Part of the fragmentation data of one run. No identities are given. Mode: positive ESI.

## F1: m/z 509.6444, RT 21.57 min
mz        rel. int.
382.9579  57
391.3902  62
392.7573  47
423.3734  125
425.0983  47
441.0661  58
449.4387  125
452.8250  52
464.7664  59
476.5295  121
477.5545  62
487.2011  49
491.5191  999
492.4803  64

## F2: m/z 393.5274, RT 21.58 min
mz        rel. int.
197.1600  46
256.9189  82
264.9481  214
266.8854  158
281.3295  205
301.2374  114
319.3255  460
324.9461  102
335.2982  378
347.8833  60
364.4245  79
375.3488  999
376.4253  80
385.4655  106

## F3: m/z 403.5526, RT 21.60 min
mz        rel. int.
133.1144  155
219.1084  106
231.1613  115
240.1197  103
251.0064  150
275.0118  187
317.3124  103
321.3037  89
334.8171  270
340.3812  121
359.1767  91
360.0901  172
371.3040  105
385.4307  999

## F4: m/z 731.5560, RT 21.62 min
mz        rel. int.
417.4919  231
495.5731  189
557.3319  33
635.6954  71
645.5448  67
653.4746  219
669.7355  49
671.6146  999
672.6364  145
687.0338  37
687.7664  238
701.9213  42
702.8027  78
713.6642  365

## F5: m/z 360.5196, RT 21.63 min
mz        rel. int.
114.9123  24
116.9267  46
118.8721  649
135.9518  72
164.0700  78
240.2703  999

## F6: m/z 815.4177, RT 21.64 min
mz        rel. int.
507.5657  215
727.5732  455
741.1011  273
755.5052  354
763.0464  294
771.0424  636
771.6753  999
772.3267  183
783.9438  193
784.9412  525
785.6741  185
793.1068  971
793.7792  330
797.7379  258

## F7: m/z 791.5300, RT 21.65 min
mz        rel. int.
435.4335  41
659.6102  41
669.7510  43
687.6273  45
705.6039  115
727.8178  57
728.9473  61
729.6284  533
731.0661  38
731.7266  63
747.5556  768
761.1516  43
769.4139  59
773.5909  999

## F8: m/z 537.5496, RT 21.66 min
mz        rel. int.
185.0390  271
203.0731  673
259.1645  999
375.2390  595
376.0114  286
401.0592  470
411.0090  479
419.4219  158
465.3939  154
477.3926  579
499.3323  467
501.4402  167
508.7844  172
519.5518  645

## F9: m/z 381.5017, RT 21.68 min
mz        rel. int.
171.0399  355
227.1801  68
253.2094  220
255.0261  540
265.1046  111
267.1747  81
305.3542  93
307.2902  142
318.3165  87
321.3362  172
323.3305  353
337.0576  68
351.4222  109
363.2805  999

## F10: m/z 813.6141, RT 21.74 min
mz        rel. int.
509.6107  162
665.5861  138
683.6932  77
707.7005  28
709.6857  23
725.6472  389
727.5352  36
739.8843  39
751.7393  33
769.6318  999
771.4604  22
791.6348  66
792.3217  30
795.5697  148

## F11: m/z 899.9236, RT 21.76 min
mz        rel. int.
577.5484  25
595.6642  22
691.6292  44
709.6625  37
751.6104  262
769.6443  45
785.5965  20
795.7031  149
811.6448  783
812.6245  43
813.5764  32
839.6203  127
855.6318  999
856.6160  37

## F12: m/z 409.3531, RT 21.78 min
mz        rel. int.
168.9980  18
224.9724  12
280.1437  999
291.1829  16
295.1866  49
297.2302  142
299.3359  11
309.3187  72
320.1547  18
321.3367  247
323.2587  19
325.2327  11
391.4372  219
392.2644  80

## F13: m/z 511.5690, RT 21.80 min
mz        rel. int.
379.4031  36
384.8109  35
395.4214  999
397.4141  77
411.3126  37
433.3389  175
437.7833  37
443.0327  75
451.4842  465
475.4082  40
478.0001  34
479.4897  30
493.5378  597
494.5524  45

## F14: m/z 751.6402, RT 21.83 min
mz        rel. int.
449.7480  28
625.5711  391
635.4327  24
665.6313  999
679.5368  23
683.5012  292
705.6396  38
707.5187  669
715.8333  22
728.3649  21
729.0971  56
729.7957  48
733.5906  51
742.0922  31

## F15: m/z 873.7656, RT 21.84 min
mz        rel. int.
536.4465  37
551.5485  317
569.5490  999
707.6183  37
725.7031  99
743.6539  44
767.6581  160
769.6169  33
785.6019  282
787.5679  29
811.7142  364
829.6235  498
837.5854  24
855.6312  657

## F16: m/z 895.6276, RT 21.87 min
mz        rel. int.
569.5771  52
623.6303  47
625.5275  69
665.5563  47
683.7057  699
705.4993  107
723.6949  122
725.5901  144
747.5894  47
765.5334  999
809.5860  57
851.5601  323
873.5363  39
877.4644  66

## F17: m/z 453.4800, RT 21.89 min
mz        rel. int.
257.2598  54
309.3728  34
321.3647  39
345.2698  36
347.3760  40
351.4235  56
365.2516  58
377.3382  48
381.3521  136
383.3746  70
395.4520  47
399.4401  36
407.4925  120
435.4292  999

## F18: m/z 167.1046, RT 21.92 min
mz        rel. int.
120.9522  19
122.8559  999
125.8696  24
134.9238  12
138.9733  37
149.0192  915

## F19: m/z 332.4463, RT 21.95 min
mz        rel. int.
116.9471  26
118.9739  237
212.1863  276
240.3006  999
241.1481  21

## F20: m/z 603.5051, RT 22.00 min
mz        rel. int.
253.2845  607
271.2941  548
289.2135  627
347.3309  279
363.4047  205
381.4562  297
383.4277  333
425.6855  154
435.4832  886
453.5525  999
471.5192  531
567.5543  192
585.6388  321
586.5469  418

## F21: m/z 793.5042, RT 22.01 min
mz        rel. int.
667.4899  328
677.6251  219
705.8901  103
707.6867  999
724.9120  87
735.6246  107
749.6147  789
763.3110  190
771.4255  734
772.4046  149
775.8583  107
778.9921  256
780.1141  199
784.1499  98

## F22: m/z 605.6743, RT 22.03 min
mz        rel. int.
289.7921  108
405.4652  128
413.4960  108
436.7001  129
444.4569  140
453.7158  117
471.4475  145
543.6772  135
545.7870  130
549.9720  136
561.5974  209
563.5540  372
573.8821  134
587.4904  999

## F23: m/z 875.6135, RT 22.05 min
mz        rel. int.
535.6091  12
553.6370  37
571.6049  19
709.7027  27
727.6633  83
745.7646  11
769.5587  174
771.7373  32
787.6543  266
789.5927  18
813.7547  369
831.6811  466
857.6215  999

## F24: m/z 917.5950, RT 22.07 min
mz        rel. int.
535.7084  16
709.6355  39
751.6555  22
769.7301  120
787.6987  19
795.7231  19
805.4496  25
813.6862  20
829.6539  848
831.7400  52
839.5425  38
855.8177  20
873.6713  999
899.7078  67

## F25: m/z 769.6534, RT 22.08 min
mz        rel. int.
491.4984  122
551.5078  928
647.5296  31
649.6661  37
651.6613  36
655.5698  22
665.6640  138
683.6071  27
691.5772  130
707.6899  78
709.6567  999
710.6678  23
725.5588  314
751.6100  423

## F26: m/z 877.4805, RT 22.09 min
mz        rel. int.
435.5297  71
729.8001  46
770.7945  39
771.6741  124
788.8195  44
789.7744  207
815.7088  241
817.6339  167
831.5936  54
832.8870  98
833.5781  325
855.3725  36
858.5405  67
859.7294  999

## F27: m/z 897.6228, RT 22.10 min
mz        rel. int.
627.6533  158
635.4676  61
667.5674  48
685.6116  799
707.4003  102
725.6691  64
727.6733  143
749.4548  50
767.5157  999
809.4835  48
853.5612  310
875.6981  121
876.8065  69
879.7149  77

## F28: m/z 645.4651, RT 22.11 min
mz        rel. int.
309.2550  58
323.3423  35
379.3488  35
381.3355  102
399.4534  254
435.4299  826
447.4794  56
477.3934  47
513.4899  110
549.5062  50
567.5220  422
573.4747  49
585.5831  999
627.6132  183

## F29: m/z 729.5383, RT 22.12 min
mz        rel. int.
397.2719  133
415.3939  198
433.4452  185
451.4009  999
493.4842  156
511.5287  211
651.3945  181
667.5356  190
669.0254  210
669.6359  713
670.5221  207
685.6140  820
711.5929  622
721.1824  147

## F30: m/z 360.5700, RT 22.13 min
mz        rel. int.
114.9762  19
116.9862  58
119.0210  589
136.0531  27
240.2291  999
242.3028  275
317.2764  19

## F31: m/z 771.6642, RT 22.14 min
mz        rel. int.
517.5969  16
535.4568  13
551.5688  15
552.5323  15
553.5786  41
649.6677  23
667.6867  41
685.5652  12
693.4901  207
709.6298  58
711.5947  174
727.5353  134
750.1035  10
753.6143  999

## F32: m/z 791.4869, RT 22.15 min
mz        rel. int.
607.5712  66
645.7119  20
647.6345  26
665.5759  744
687.5899  23
689.5906  21
705.5759  970
706.4766  19
731.7269  24
747.4566  999
761.4855  18
769.5300  107
773.0723  18
773.6999  34

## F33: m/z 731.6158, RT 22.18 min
mz        rel. int.
399.3973  48
417.3861  61
435.5320  136
453.5408  527
495.4821  19
599.5699  22
617.4500  22
627.5472  29
645.4658  27
653.4951  78
671.5847  999
687.5715  39
713.6474  119
719.8625  13

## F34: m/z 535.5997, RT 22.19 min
mz        rel. int.
309.2536  86
349.2985  111
363.2465  124
369.8597  83
377.3865  548
405.4221  112
466.8634  103
475.4783  999
476.8332  265
477.6741  371
490.8249  90
499.4316  405
503.5215  118
517.6722  471

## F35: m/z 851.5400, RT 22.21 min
mz        rel. int.
665.3746  20
667.5589  432
689.4896  39
725.4550  228
747.5240  302
765.4662  389
791.6765  73
793.5450  119
805.5876  25
807.4404  999
821.6370  20
829.3529  23
831.7733  21
833.6113  26

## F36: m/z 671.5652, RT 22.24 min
mz        rel. int.
201.0739  163
219.0767  102
247.1803  468
253.1736  102
365.3202  186
417.3961  96
435.5302  999
453.5231  491
577.5988  134
595.6830  339
611.6569  567
613.4882  117
627.5262  262
653.6573  379

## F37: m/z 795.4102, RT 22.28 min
mz        rel. int.
667.7298  78
668.6997  188
669.6380  839
691.5211  42
707.5869  75
708.6876  178
709.5991  999
726.8599  62
727.6518  157
749.5158  63
751.5001  887
766.2982  36
772.3693  39
777.6876  41

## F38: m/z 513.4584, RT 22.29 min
mz        rel. int.
313.2731  95
363.3649  34
381.4206  100
384.4716  44
397.4186  70
399.4474  101
417.4965  168
439.4493  376
445.0058  46
453.4263  999
455.3438  41
469.3519  35
477.5367  46
495.4966  540

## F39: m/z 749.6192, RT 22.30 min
mz        rel. int.
435.4123  213
453.4894  312
617.7309  72
653.5797  295
667.7025  272
671.4945  604
689.5172  999
705.5580  119
707.6028  122
720.7139  90
725.9586  69
727.7900  271
731.5721  270
738.0734  131

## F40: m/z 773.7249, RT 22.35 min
mz        rel. int.
555.5508  32
651.6621  24
669.6074  50
687.6503  21
695.4321  37
711.6010  141
713.6624  24
728.6154  15
729.6347  309
730.7198  20
751.3574  20
753.6821  18
755.5635  999
758.7885  17

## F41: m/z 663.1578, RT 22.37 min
mz        rel. int.
331.4011  189
463.3548  299
537.1842  263
545.0850  335
549.4049  294
554.8110  186
563.6101  401
603.7592  634
618.7393  218
633.3918  641
634.2650  240
639.8522  205
644.5892  335
645.6183  999

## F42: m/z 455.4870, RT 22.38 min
mz        rel. int.
173.1326  16
195.1853  28
255.3064  14
279.1406  14
313.3718  79
339.3229  41
340.9044  24
345.1766  19
349.4228  20
357.3924  121
367.3734  39
387.2010  14
419.4860  57
437.4371  999

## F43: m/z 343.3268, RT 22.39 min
mz        rel. int.
175.1073  34
176.1696  84
216.9087  999
227.0531  142
243.2041  76
245.1630  26
257.2797  34
259.2867  26
275.2955  60
284.1404  44
297.0336  55
307.3445  56
313.2919  158
325.2655  288

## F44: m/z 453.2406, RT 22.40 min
mz        rel. int.
187.0791  59
247.2651  66
253.1865  49
271.1855  93
337.2816  92
347.1669  40
361.2878  54
363.3019  85
381.4593  91
393.2817  53
409.4673  59
417.4605  222
425.4978  158
435.4491  999

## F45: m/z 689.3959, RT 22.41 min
mz        rel. int.
201.1149  263
219.0632  665
253.1708  400
271.3097  530
289.2886  361
365.3689  460
381.3119  400
383.4078  336
453.4933  961
471.2460  362
583.5219  342
670.0786  270
670.8875  803
671.7410  999

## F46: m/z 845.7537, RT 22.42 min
mz        rel. int.
535.5863  86
541.4717  113
595.6752  71
667.6490  275
713.5577  324
714.5441  84
727.6213  371
728.8285  92
767.6667  261
768.7144  69
785.5889  999
786.6568  292
787.7750  95
827.7819  218

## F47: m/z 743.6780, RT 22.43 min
mz        rel. int.
489.4283  42
507.6111  68
621.6471  19
625.5545  26
629.5823  19
639.6420  29
651.5692  21
681.6135  110
683.6459  41
685.7000  18
699.6745  127
711.6614  21
719.6494  18
725.6487  999

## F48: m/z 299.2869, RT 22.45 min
mz        rel. int.
159.1034  225
169.1359  209
175.0664  129
181.1460  229
198.1211  182
215.2382  217
239.2682  161
240.9902  151
253.1055  798
257.1010  532
262.8225  277
265.2493  242
271.2991  741
281.3102  999

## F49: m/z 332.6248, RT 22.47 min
mz        rel. int.
116.9311  25
118.9986  285
212.1919  349
240.2989  999
241.2038  136

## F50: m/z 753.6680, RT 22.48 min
mz        rel. int.
517.5001  40
535.4895  61
589.6031  38
591.6498  212
649.5651  440
667.6238  101
685.6135  453
687.8345  46
693.5222  538
695.8607  85
707.6800  77
709.5626  999
735.5287  93
749.5153  40

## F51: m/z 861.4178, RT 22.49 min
mz        rel. int.
551.6578  165
667.5356  204
707.6468  565
749.4783  896
773.6990  89
775.4420  310
791.4628  96
793.5665  222
801.7100  90
815.4258  154
816.8397  219
817.5330  999
841.8685  90
843.7545  168

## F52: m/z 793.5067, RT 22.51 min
mz        rel. int.
667.5833  134
707.6050  999
733.8379  12
749.5433  275
770.9520  13
771.6722  23
779.5809  13

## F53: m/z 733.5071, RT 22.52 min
mz        rel. int.
436.5292  114
607.6487  128
647.6307  999
655.6260  232
664.7469  128
665.5594  97
672.8716  217
673.6076  964
675.6518  68
689.5751  270
701.7203  145
703.7171  113
715.7031  337
718.0285  70

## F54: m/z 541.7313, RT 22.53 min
mz        rel. int.
357.3528  42
405.1772  36
411.4027  999
412.4202  334
419.9498  33
449.7573  34
481.4517  69
483.1443  32
495.3885  44
509.4951  321
510.6181  37
511.3937  67
523.4611  289
524.5145  80

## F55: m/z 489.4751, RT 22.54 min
mz        rel. int.
349.2544  142
352.9363  211
360.4301  155
373.4179  474
381.4054  137
401.2661  281
415.3328  258
417.4862  127
420.7896  748
431.4340  563
447.9569  557
453.4846  231
471.5699  999
480.9091  122

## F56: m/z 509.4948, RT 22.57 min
mz        rel. int.
382.8248  387
392.8098  221
395.2802  397
435.9304  330
437.4685  238
440.7964  360
442.0999  283
449.5349  999
451.3712  258
463.3251  275
473.3769  213
477.5076  622
481.7197  270
492.5256  488

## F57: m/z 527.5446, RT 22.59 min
mz        rel. int.
395.3790  511
400.9610  157
411.3032  97
427.3246  66
433.4914  87
458.7278  104
467.4932  496
477.4488  198
485.9747  142
491.5897  103
492.8377  91
493.5591  686
495.5435  999
509.4822  607

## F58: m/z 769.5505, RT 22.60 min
mz        rel. int.
515.5416  19
518.5931  19
533.6189  157
551.4930  402
605.5602  20
665.6280  100
683.6431  22
707.6325  247
709.7035  330
711.5890  33
725.6334  561
736.6876  21
747.2828  31
751.6222  999

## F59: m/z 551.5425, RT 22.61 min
mz        rel. int.
393.3704  353
394.3700  45
399.3428  22
415.0013  24
425.3569  32
451.3654  23
465.3416  23
491.5038  999
493.4863  29
509.9537  27
521.5549  52
533.4477  198
534.5977  23
536.3483  29

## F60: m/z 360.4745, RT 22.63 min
mz        rel. int.
103.1192  15
114.9155  20
116.9890  160
119.0147  999
136.0316  105
242.2784  384
244.0954  16
253.1282  18
260.1380  10
288.1680  10
342.2455  73
343.2517  55

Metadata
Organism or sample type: Actaea racemosa
Mass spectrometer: LTQ XL
Material: seed extract
Title: Analysis of botanicals and botanical supplements by LC-MS/MS-based molecular networking: approaches for annotating plant metabolites and authentication
Accession: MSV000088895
